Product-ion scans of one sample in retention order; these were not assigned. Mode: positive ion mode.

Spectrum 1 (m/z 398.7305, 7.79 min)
strong (>30%): 395.285 393.837 392.836 385.324 378.279 325.152 275.208 265.086 259.163 129.101 123.116 109.101 100.112 95.084

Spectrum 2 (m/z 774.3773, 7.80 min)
strong (>30%): 177.111 166.091 146.094 133.086 124.080 117.090 102.067
medium (5-30%): 665.323 221.139 210.116 168.107 159.093 155.099 144.077

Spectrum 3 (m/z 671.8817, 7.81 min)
strong (>30%): 487.258 356.218 329.182 187.108 177.112 146.093 133.085 124.080 102.066
medium (5-30%): 642.380 428.251 328.222 155.099 129.101

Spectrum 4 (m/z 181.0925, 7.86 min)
strong (>30%): 115.053 101.002 97.967
medium (5-30%): 179.154 179.133 150.948 146.062 142.063 138.068 126.968 120.923 116.061 103.052 95.059

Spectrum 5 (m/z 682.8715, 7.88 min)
strong (>30%): 370.234 329.182 271.165 253.155 215.139 187.108 146.094 133.085 124.080 102.066
medium (5-30%): 501.273 342.239 182.118 177.112

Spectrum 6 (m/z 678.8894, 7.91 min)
strong (>30%): 370.233 215.139 177.112 133.085 124.080 102.066
medium (5-30%): 329.182 319.165 301.154 253.154 166.089 155.098 146.093 117.090

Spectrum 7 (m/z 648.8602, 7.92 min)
strong (>30%): 177.112 146.093 133.085 124.080 102.066
medium (5-30%): 221.138 199.126 190.120 188.102 168.107 166.090 155.099 144.077 117.091

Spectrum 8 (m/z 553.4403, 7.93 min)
strong (>30%): 177.113 146.093 133.085 124.080 102.066
medium (5-30%): 368.290 221.138 199.125 188.103 168.107 166.090 155.099 144.076 100.111

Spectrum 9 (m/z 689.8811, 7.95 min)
strong (>30%): 177.112 146.093 133.085 124.080 102.066
medium (5-30%): 221.138 188.103 168.106 166.090 155.099 144.076 131.070 117.090 113.059

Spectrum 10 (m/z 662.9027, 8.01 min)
strong (>30%): 177.112 146.093 133.085 124.080 102.066
medium (5-30%): 329.182 210.116 188.103 168.107 166.089 155.098 144.076 131.070 117.091

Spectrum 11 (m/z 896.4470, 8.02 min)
strong (>30%): 896.449 833.456 832.454
medium (5-30%): 834.460 733.385 133.085
weak (<5%): 835.464 734.393 388.268 177.112 146.093 124.082 117.091 102.067

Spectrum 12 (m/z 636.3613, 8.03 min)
strong (>30%): 177.112 146.093 133.085 124.080 102.067
medium (5-30%): 221.139 188.103 168.107 166.090 155.099 144.077 134.089 131.070 117.090

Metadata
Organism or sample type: Photorhabdus or Xenorhabdus
Instrument: impact
Preparation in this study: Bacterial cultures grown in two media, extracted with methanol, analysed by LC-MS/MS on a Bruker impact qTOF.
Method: Bruker impact qTOF LC-MS/MS
Extract: methanol
Material: bacterial culture extract
Data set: PhotoXeno Thai screen
